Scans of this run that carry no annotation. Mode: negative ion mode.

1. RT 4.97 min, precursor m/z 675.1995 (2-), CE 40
99.0074	100
101.0230	26
113.0231	31
161.0444	21
217.5747	15
221.0660	35
383.1188	49
454.1329	15
463.1374	25
484.1424	46
484.6455	14
515.1609	39
535.1567	16
545.1707	35
565.1688	97
565.6708	35
675.1981	30
707.2244	20

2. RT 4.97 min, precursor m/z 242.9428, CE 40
118.9649	14
128.9955	5
146.9600	71
170.1690	4
174.9549	100

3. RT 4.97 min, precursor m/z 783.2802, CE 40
99.0074	49
113.0345	42
127.0501	52
128.0346	42
130.8349	27
161.8408	24
166.0615	58
184.0719	73
319.7556	26
611.6631	28
640.3983	29
765.2755	55
783.2893	100

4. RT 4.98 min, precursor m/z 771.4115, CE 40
75.0803	25
96.0078	73
109.0158	47
131.0818	25
155.0927	29
269.1725	29
350.8954	28
366.1926	44
408.2133	31
698.1455	64
753.4086	54
771.4125	100

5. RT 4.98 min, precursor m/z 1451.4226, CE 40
101.0230	26
113.0230	43
119.0338	8
125.0231	8
131.0337	18
143.0338	14
161.0443	33
179.0552	19
221.0660	75
263.0768	11
383.1188	100
527.1610	8
545.1714	38
707.2244	11
1251.3983	22
1351.4099	58
1352.4098	9
1451.4210	87

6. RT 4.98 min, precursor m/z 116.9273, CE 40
73.0282	2
99.9245	17
100.9246	2
116.9276	100

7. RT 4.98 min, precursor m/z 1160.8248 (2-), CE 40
182.0211	25
217.8705	30
221.0662	27
383.1190	27
545.1721	21
992.2880	14
1010.7980	17
1060.8093	52
1061.3126	36
1061.8099	17
1101.8102	22
1102.3218	21
1110.8191	89
1111.3162	78
1111.8104	31
1151.8215	41
1152.3247	30
1160.8289	100

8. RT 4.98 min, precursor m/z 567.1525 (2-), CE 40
78.9577	67
96.9682	9
111.0186	9
128.0340	10
150.0157	4
158.9243	25
176.9342	4
272.9570	9
301.0402	7
323.0286	6
384.9825	4
385.1725	3
398.0956	3
402.9941	12
438.0887	4
546.2382	5
567.1486	100
731.3139	6

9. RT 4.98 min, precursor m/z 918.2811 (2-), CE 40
140.0105	48
161.0443	26
221.0658	43
383.1190	54
545.1714	33
707.2254	20
727.2238	52
727.7230	25
758.2430	23
768.2227	27
808.2502	79
808.7520	48
809.2422	21
818.2316	73
818.7319	27
868.2386	100
868.7405	47
909.2563	22

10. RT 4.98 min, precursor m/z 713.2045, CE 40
128.0342	71
168.0269	74
193.0815	11
232.1090	15
297.0702	22
497.5909	14
506.9452	16
512.1828	22
527.0285	13
641.2182	100
694.7793	30

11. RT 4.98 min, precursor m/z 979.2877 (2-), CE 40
140.0104	51
181.0109	19
182.0214	15
221.0662	16
225.0371	16
243.0484	21
383.1187	23
788.2239	37
788.7219	21
819.2305	22
869.2488	100
869.7481	55
870.2535	16
919.2553	23
919.7590	20
929.2391	28
970.2487	28
970.7484	25

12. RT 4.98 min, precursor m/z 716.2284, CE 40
55.9028	12
102.0549	14
128.0338	100
138.9149	12
158.9725	11
235.1983	13
701.3698	13
716.2341	41

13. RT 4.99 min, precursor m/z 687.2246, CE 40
67.0830	26
78.9575	79
99.0073	37
113.0236	25
117.0179	35
128.0337	100
130.9177	30
168.0262	85
224.8227	46
291.0112	33
297.0693	41
593.4700	30
643.2408	48
669.2275	35

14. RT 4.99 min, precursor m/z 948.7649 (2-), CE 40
140.0105	41
182.0222	15
217.9057	64
221.0662	22
242.0434	12
383.1193	12
668.1804	9
738.7169	13
840.2411	11
848.7489	44
849.2523	18
889.7519	16
898.7551	100
899.2597	49
939.7667	11
940.2684	10
948.7673	76
992.2940	17

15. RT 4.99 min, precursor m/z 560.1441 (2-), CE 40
78.9579	100
95.4453	11
158.9239	52
188.8854	12
200.6830	11
201.2821	13
303.4413	19
402.9904	21
457.1899	12
560.1465	93
665.7216	13
717.2957	15

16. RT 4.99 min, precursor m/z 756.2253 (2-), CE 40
113.0231	29
161.0442	17
217.7257	19
221.0658	31
383.1189	41
484.1417	14
535.1567	14
544.1636	24
545.1710	30
565.1691	57
565.6703	20
596.1869	28
616.1833	13
646.1962	100
646.6980	43
696.2043	13
707.2249	17
756.2248	54

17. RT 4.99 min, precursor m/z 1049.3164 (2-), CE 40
161.0444	19
179.0546	13
221.0656	43
383.1193	49
545.1707	31
707.2231	22
808.2482	28
808.7527	14
869.2762	15
889.2746	50
889.7755	27
939.2919	11
990.2953	21
990.8045	16
999.3043	100
999.8065	64
1000.3132	14
1049.3091	88

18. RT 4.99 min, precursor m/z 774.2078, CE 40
128.0342	59
433.1227	62
514.1658	29
576.9824	30
695.9539	53
698.9327	32
727.2666	38
774.2146	100

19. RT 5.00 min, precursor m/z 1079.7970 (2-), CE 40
182.0215	20
218.9715	29
221.0668	22
242.0435	13
383.1202	23
545.1744	19
889.2857	12
970.3012	12
970.7883	12
979.7818	47
980.2773	22
1020.7881	20
1029.7894	100
1030.2888	51
1030.7957	19
1070.7938	20
1071.3070	19
1079.8016	67

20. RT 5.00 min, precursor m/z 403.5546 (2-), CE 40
78.9576	100
99.5908	13
103.6356	15
134.0460	27
152.9934	17
218.9519	27
218.9914	18
224.8272	24
267.2330	79
294.5844	15
299.0850	14
427.2405	17

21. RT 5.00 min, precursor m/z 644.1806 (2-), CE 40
99.0075	51
128.0344	74
153.0782	10
161.9546	9
180.0656	19
218.3676	100
221.0671	15
254.8762	9
256.1125	10
383.1193	15
484.1480	21
545.1721	21

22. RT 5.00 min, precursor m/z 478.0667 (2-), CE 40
71.4802	12
73.8192	11
77.9116	12
78.9578	40
98.2356	11
111.0186	65
113.0224	12
116.4723	11
145.8971	11
218.0707	39
218.0973	100
245.0240	14
376.5822	13
526.6022	12
657.9586	14

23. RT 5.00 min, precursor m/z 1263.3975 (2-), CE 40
198.0398	2
208.9782	4
214.0715	11
216.0515	4
303.4518	2
318.0812	3
581.1340	3
1214.4358	12
1214.9226	5
1215.4370	2
1240.4019	6
1240.8988	5
1241.3853	3
1245.3939	2
1245.9003	2
1254.3961	3
1254.9041	2
1263.4004	100

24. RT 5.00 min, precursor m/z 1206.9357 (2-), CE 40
198.0409	4
208.0793	2
214.0715	24
216.0503	6
258.0607	2
275.6339	2
300.0703	4
303.4447	3
318.0811	3
328.2642	2
476.5381	2
1103.8611	2
1106.8979	2
1107.3983	2
1197.4241	2
1206.9285	100
1213.4528	3
1670.4785	2

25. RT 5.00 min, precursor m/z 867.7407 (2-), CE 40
140.0108	37
161.0449	9
182.0214	15
220.8703	10
220.8954	24
221.0672	9
242.0435	9
383.1183	10
657.6973	27
767.7245	50
768.2188	17
808.7303	14
809.2335	12
817.7307	100
818.2286	38
830.2313	9
858.7269	9
867.7370	65

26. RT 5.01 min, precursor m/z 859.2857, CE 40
78.9570	8
117.1315	8
128.0343	100
146.0443	10
167.0145	7
204.0512	11
224.8225	12
859.2970	29

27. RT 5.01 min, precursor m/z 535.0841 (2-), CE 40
76.6318	8
78.9577	100
128.0341	18
134.0462	20
158.9244	19
303.4573	14
328.7832	8
334.7348	10
371.0533	12
457.0211	9
535.0841	27
657.7960	10

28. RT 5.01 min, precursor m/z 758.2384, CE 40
77.9542	9
99.0074	12
102.0543	20
128.0339	100
146.0445	29
275.0879	21
695.4474	12
758.2387	38

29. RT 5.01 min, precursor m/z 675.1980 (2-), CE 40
99.0074	100
101.0232	30
113.0229	26
128.0338	15
161.0441	17
179.0547	15
221.0660	33
383.1197	36
454.1375	18
463.1396	24
484.1443	57
515.1606	34
545.1684	30
565.1699	98
565.6735	32
615.1805	14
675.2011	24
707.2225	18

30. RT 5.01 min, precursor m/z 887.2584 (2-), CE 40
161.0442	18
179.0548	14
217.8857	63
221.0663	37
383.1170	47
545.1734	34
646.1939	61
677.2167	16
697.2134	14
707.2265	21
727.2238	75
727.7270	26
777.2329	22
828.2443	21
837.2527	100
837.7542	42
869.2740	18
887.2632	83

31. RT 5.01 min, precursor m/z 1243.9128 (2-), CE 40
186.0760	7
214.0716	18
280.0423	14
296.0107	10
577.0638	8
688.2192	8
887.2629	7
1069.3240	46
1069.8247	43
1070.3265	20
1213.4357	10
1213.9377	9
1224.4374	21
1224.9379	22
1225.4299	65
1225.9209	30
1226.4155	13
1243.9143	100

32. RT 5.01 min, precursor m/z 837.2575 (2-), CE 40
125.6668	12
131.0327	11
221.0656	19
303.4391	16
383.1189	42
545.1702	24
597.5722	12
646.1996	53
646.6963	21
677.2170	33
694.6174	17
707.2247	19
713.0372	12
727.2242	100
727.7296	43
777.2300	14
837.2553	32
1042.1548	12

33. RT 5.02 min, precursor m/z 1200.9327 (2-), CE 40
214.0715	87
224.8004	27
224.8222	43
338.5352	26
339.1271	27
560.6659	35
605.5532	27
981.1794	35
1107.1730	28
1149.9172	100
1150.9448	37
1191.9181	41
1200.9364	94
1214.4487	34

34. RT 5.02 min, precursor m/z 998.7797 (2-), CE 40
140.0105	66
182.0219	24
218.1333	89
218.1589	24
221.0658	35
383.1166	23
545.1702	14
808.2565	19
848.7548	39
849.2513	14
889.2748	13
898.7600	82
899.2662	31
899.7644	14
948.7681	100
949.2684	89
989.7714	28
998.7666	82

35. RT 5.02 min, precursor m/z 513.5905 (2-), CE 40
78.9577	39
96.9685	16
111.0187	47
134.0457	100
210.9996	25
217.0472	19
217.0844	34
218.0875	18
218.1175	59
218.1560	36
218.1834	16
261.0750	37
303.4306	19
303.4643	19
316.3077	12
334.8010	12
703.8965	13
944.8223	14

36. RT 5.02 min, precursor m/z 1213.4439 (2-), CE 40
186.0760	1
198.0398	3
214.0713	18
215.0744	1
216.0504	5
258.0614	2
300.0718	3
303.3456	1
303.4713	1
318.0822	1
1113.9204	2
1114.4131	2
1119.8920	1
1120.3958	1
1204.4375	2
1204.9313	3
1205.4248	1
1213.4274	100

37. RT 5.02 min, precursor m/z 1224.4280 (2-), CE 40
177.0159	17
186.0761	13
198.0399	14
214.0712	100
216.0504	23
221.0057	24
280.0433	79
300.0718	15
449.1771	17
670.2066	12
688.2174	55
689.2198	15
887.2670	21
1130.8932	25
1131.3860	24
1131.8818	12
1215.4342	19
1215.9257	21

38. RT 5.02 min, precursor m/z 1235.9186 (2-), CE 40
177.0157	2
186.0761	2
214.0713	5
221.0058	3
280.0432	14
543.0832	4
670.2072	2
688.2178	4
887.2679	2
1091.3561	3
1091.8536	2
1141.8828	3
1142.3793	3
1142.8712	2
1225.4225	2
1225.9164	3
1226.4209	2
1235.9207	100

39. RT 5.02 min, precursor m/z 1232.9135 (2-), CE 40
210.0076	2
214.0712	9
216.0498	2
252.0181	2
253.9974	2
296.0089	8
644.1633	2
686.1716	3
704.1851	5
859.2405	2
903.2314	4
1058.3372	2
1088.3427	2
1138.8770	2
1139.3674	2
1223.9127	3
1224.4100	2
1232.9164	100

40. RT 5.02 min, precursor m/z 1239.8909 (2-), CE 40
171.9689	4
184.9529	3
213.9800	4
214.0713	8
225.9798	5
267.9901	3
299.9801	4
461.0862	3
503.0949	4
660.1323	3
720.1573	7
875.2161	3
1146.3545	3
1146.8577	4
1230.9019	3
1231.3920	5
1231.8860	4
1239.8929	100

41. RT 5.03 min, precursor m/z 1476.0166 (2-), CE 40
214.0711	26
216.0504	12
275.0887	7
300.0724	9
303.4418	7
318.0828	5
505.1595	8
523.1672	100
524.1676	17
1213.4448	38
1213.9374	40
1214.4338	17
1466.5388	9
1467.0160	7
1476.0372	70
2427.8689	17
2428.8767	18
2429.8521	8

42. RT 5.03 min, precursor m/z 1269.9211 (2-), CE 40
186.0759	36
214.0723	31
280.0434	100
543.0852	27
887.2714	27
1072.3351	81
1072.8356	94
1073.3455	37
1213.4377	100
1213.9302	68
1214.4424	40
1235.4211	25
1235.9087	30
1246.4142	14
1251.3955	30
1251.8887	22
2306.7566	17
2307.7607	17

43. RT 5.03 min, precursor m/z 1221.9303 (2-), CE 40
170.0456	28
214.0715	76
216.0502	18
303.4567	16
696.0551	10
1020.3648	18
1111.9012	11
1112.4052	13
1113.9080	28
1114.4194	22
1120.9159	13
1171.9181	15
1212.4348	64
1212.9335	53
1213.4365	69
1213.9282	36
1214.4323	13
1221.9396	100

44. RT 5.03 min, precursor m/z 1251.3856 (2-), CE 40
171.9693	3
213.9798	4
214.0717	5
225.9801	4
280.0424	3
311.9812	3
503.0973	4
660.1402	3
720.1586	5
1077.3169	6
1078.3162	3
1157.3458	7
1157.8479	9
1158.3584	4
1213.9382	5
1232.9138	8
1233.4174	4
1251.3905	100

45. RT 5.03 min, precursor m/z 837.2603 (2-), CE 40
152.8431	16
161.0445	17
169.7547	15
179.0553	19
221.0653	31
289.4525	16
303.4312	19
303.4651	35
383.1180	35
545.1680	28
646.1978	60
677.2172	43
695.7740	32
727.2224	100
727.7303	43
837.2511	27
966.3690	18
1582.0024	19

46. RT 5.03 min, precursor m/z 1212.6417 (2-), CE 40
186.0760	7
198.0398	16
214.0715	100
216.0503	26
258.0612	8
300.0716	18
303.3467	8
318.0820	6
1020.3690	5
1113.9152	15
1119.8970	8
1176.4396	7
1204.4366	15

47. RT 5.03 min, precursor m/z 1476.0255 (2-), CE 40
214.0709	31
215.0723	5
216.0504	15
217.5955	41
275.0894	5
300.0717	9
505.1587	8
523.1682	100
524.1716	18
1213.4436	36
1213.9390	43
1214.4392	19
1466.5233	6
1467.0389	9
1476.0396	71
2428.0215	20
2428.7549	20
2429.8328	7

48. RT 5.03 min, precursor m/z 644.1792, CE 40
99.0080	100
117.0729	49
128.0343	96
160.0634	56
228.8424	55

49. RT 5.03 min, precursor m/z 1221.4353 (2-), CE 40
170.0452	12
214.0716	51
216.0509	14
218.3160	41
258.0634	6
300.0718	11
1020.3732	11
1020.8705	7
1113.9204	10
1114.4141	8
1128.9159	8
1212.4325	48
1212.9260	38
1213.4453	34
1214.4425	6
1214.9432	8
1221.4385	100
1227.4452	6

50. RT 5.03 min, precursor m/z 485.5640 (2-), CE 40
78.9578	100
91.2978	17
96.9683	32
111.0185	56
116.5467	19
134.0464	49
148.4734	18
176.8178	21
214.0282	27
303.4619	55
370.7119	26
485.5690	34
689.7974	23
695.7213	29

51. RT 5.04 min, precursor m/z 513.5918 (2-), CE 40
78.9577	25
79.8561	11
96.9679	12
111.0186	43
134.0457	100
211.0011	26
217.0471	13
217.0832	33
218.0814	12
218.1204	37
218.1565	18
224.8183	19
261.0741	22
373.0126	13
513.5915	18
614.8962	12

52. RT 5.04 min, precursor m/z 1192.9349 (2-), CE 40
186.0759	2
198.0399	3
214.0712	20
215.0747	2
216.0508	6
258.0615	2
298.0955	1
298.2196	1
300.0715	3
318.0818	2
1092.9070	2
1093.4044	1
1098.8928	2
1155.4348	1
1183.4377	2
1183.9272	2
1184.4204	1
1192.9304	100

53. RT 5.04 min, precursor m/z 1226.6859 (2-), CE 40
177.0158	15
186.0764	13
198.0404	14
214.0712	100
215.0744	23
216.0502	26
221.0060	17
280.0432	60
281.0467	17
300.0726	16
688.2180	23
689.2204	22
690.2212	15
1132.3932	29
1132.8850	27
1213.4312	17
1216.9298	25
1217.4275	33

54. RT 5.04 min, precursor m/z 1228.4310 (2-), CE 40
198.0399	4
214.0713	25
215.0742	3
216.0506	8
258.0598	2
300.0728	3
1128.4152	3
1212.4359	7
1212.9314	5
1213.4343	6
1213.9342	6
1214.4399	4
1214.9413	2
1218.9312	3
1219.4279	2
1224.9296	3
1228.4292	100
1232.4055	2

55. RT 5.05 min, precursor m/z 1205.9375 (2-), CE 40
194.8006	7
214.0715	39
216.0509	13
300.0720	9
303.4584	14
514.0275	6
696.3153	9
768.1195	8
1111.8993	7
1205.9355	100
1213.4255	8
1213.9294	13
1580.9596	8

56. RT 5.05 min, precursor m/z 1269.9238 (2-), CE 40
186.0761	35
214.0711	25
217.8923	43
280.0430	100
543.0835	24
887.2729	31
1072.3335	88
1072.8333	79
1073.3345	40
1213.4388	62
1213.9358	61
1214.4268	25
1235.4183	29
1235.9033	30
1236.4255	15
1251.3950	18
1251.8879	21
2307.7510	15

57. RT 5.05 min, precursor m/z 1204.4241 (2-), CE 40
186.0765	2
214.0712	15
216.0499	4
221.0055	2
258.0612	2
280.0442	7
300.0694	2
303.4596	4
449.1788	2
688.2200	2
695.9155	3
1110.3954	2
1194.9125	3
1195.4288	2
1204.4250	100
1213.9177	4
1214.4420	3
1214.9332	2

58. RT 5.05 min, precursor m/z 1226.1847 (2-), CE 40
177.0158	18
186.0759	14
198.0398	16
214.0712	100
215.0745	21
216.0505	25
221.0058	23
280.0433	72
281.0468	17
300.0722	15
688.2180	36
689.2202	26
690.2215	14
1081.3674	15
1131.8907	34
1132.3861	32
1216.4338	25
1216.9277	33

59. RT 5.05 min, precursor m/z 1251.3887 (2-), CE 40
171.9696	4
213.9801	4
214.0718	5
217.7661	10
280.0447	4
311.9814	4
503.0991	3
720.1587	3
1077.3151	6
1077.8199	5
1107.3206	3
1157.3492	7
1157.8436	5
1158.3428	4
1213.4386	3
1232.9086	6
1233.4166	4
1251.3917	100

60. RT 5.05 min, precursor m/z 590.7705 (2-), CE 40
88.0390	47
96.0085	17
113.0342	100
127.0500	21
201.0986	26
217.7498	65
217.7900	32
222.4037	17
224.8302	24
246.0979	17
444.0303	18
458.6986	32
480.7137	51
481.2133	22
559.7613	34
581.7701	64
582.2721	18
590.7704	95

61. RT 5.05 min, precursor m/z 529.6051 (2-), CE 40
78.9578	80
96.9682	22
100.0027	100
100.0390	4
111.0186	47
134.0458	20
144.0290	81
148.0617	55
192.9902	6
211.0007	26
221.1715	11
324.0517	4
328.0455	5
342.0604	6
346.0561	14
609.1597	10
915.1803	54
916.1881	7

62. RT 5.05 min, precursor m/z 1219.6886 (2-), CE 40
214.0712	61
216.0507	14
280.0443	11
300.0726	13
1151.7589	8
1152.4172	10
1185.7664	11
1186.0938	15
1186.4281	13
1213.4414	89
1213.9404	100
1214.4326	79
1214.9326	30
1224.4349	73
1224.9298	86
1225.4230	69
1225.9204	32
1226.4381	11

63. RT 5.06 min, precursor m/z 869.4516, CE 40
127.0503	46
146.0658	28
150.1487	23
153.0657	39
155.1211	28
162.8314	27
240.2181	29
253.7323	30
595.1024	27
694.4683	52
825.4330	100
869.4507	38

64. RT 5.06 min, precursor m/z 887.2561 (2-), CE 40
221.0656	52
303.4551	41
383.1201	75
545.1714	30
646.1972	62
695.7529	39
707.2260	46
723.6238	23
727.2238	69
727.7302	43
777.2267	26
828.2444	38
837.2542	84
837.7534	81
887.2567	100
1185.6311	24
1194.4474	23
1453.0776	24

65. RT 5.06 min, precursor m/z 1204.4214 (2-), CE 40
176.3164	1
182.4047	1
198.0399	2
214.0714	16
216.0501	4
221.0065	2
280.0426	6
300.0715	2
303.4471	5
698.1209	3
1110.3905	2
1195.4174	2
1204.4246	100
1213.4146	2
1214.4398	3
2131.7234	2
2297.8899	2

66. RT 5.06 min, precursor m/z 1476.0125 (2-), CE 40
214.0718	49
216.0511	21
300.0709	10
303.4473	22
363.1006	8
389.7786	8
523.1678	100
524.1710	18
695.9916	11
1213.4398	85
1213.9349	71
1214.4241	34
1214.9323	19
1466.5479	17
1467.0509	17
1467.5182	12
2427.8721	19
2428.7444	14

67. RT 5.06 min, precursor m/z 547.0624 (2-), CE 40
78.9578	100
81.0523	9
94.2850	11
95.9362	10
112.7356	9
120.9399	9
143.0450	13
160.2222	9
185.9326	9
219.7553	68
248.4151	10
260.1090	10
315.1238	11
543.6057	10
547.0648	61
554.4094	9
632.3954	10
679.8596	11

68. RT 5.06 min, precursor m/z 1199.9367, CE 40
85.0281	100
100.0392	85
113.0236	65
127.0390	95
154.0503	44
214.0711	78
260.7277	40
371.9316	59
636.2712	58
696.2628	81
867.8293	46

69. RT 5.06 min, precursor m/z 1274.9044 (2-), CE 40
214.0716	12
216.0513	5
223.5807	11
280.0458	7
627.4926	5
1130.4276	5
1214.4381	5
1225.4326	10
1225.9331	6
1226.4230	6
1251.3826	9
1251.8937	10
1252.3704	5
1257.3831	6
1265.3557	6
1265.8666	5
1272.6616	5
1274.8931	100

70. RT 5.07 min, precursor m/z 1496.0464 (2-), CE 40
214.0714	24
215.0746	2
216.0507	9
234.0610	2
258.0616	2
300.0722	6
318.0827	3
1171.4292	2
1192.4376	3
1192.9305	3
1213.4434	4
1396.5321	3
1397.0175	2
1487.0421	9
1487.5403	11
1488.0399	6
1488.5331	2
1496.0481	100

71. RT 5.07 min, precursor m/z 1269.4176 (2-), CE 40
186.0765	41
214.0714	20
280.0438	100
543.0839	22
887.2687	29
909.2513	14
1072.3331	90
1072.8340	78
1073.3339	40
1213.4423	34
1213.9391	35
1214.4391	14
1235.4283	36
1235.9121	31
1251.3805	21
1251.9044	18
2306.7319	13
2307.7493	13

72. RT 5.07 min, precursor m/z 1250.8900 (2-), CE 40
213.9797	5
214.0713	5
216.0504	4
225.9795	5
280.0445	6
299.9806	5
311.9812	5
503.0981	5
720.1615	8
1077.3002	10
1077.8156	7
1157.3475	10
1157.8330	8
1158.3527	6
1213.9358	5
1232.9093	5
1233.4165	5
1250.8901	100

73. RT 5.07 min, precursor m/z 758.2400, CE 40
64.8841	15
102.0542	19
128.0340	100
146.0453	25
152.8668	14
218.8002	61
218.8279	69
335.1165	16
371.1130	15
623.1660	20
758.2482	39

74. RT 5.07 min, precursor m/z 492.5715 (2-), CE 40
78.9578	100
88.0390	41
111.0188	82
114.9824	22
138.9956	24
154.7256	25
211.0027	25
228.0408	28
267.2325	45
295.2646	94
303.4368	38
303.4697	25
316.3866	25
492.5733	64

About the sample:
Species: Edwardsiella tarda
Mass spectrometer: Agilent 6470A
Preparation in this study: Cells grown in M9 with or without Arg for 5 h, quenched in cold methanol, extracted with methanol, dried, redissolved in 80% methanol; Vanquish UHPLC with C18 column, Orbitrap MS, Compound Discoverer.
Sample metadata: treatment: control (no arginine); time: 5 h; strain: ATCC 15947; medium: M9 minimal medium; material: Bacterial cells
Study: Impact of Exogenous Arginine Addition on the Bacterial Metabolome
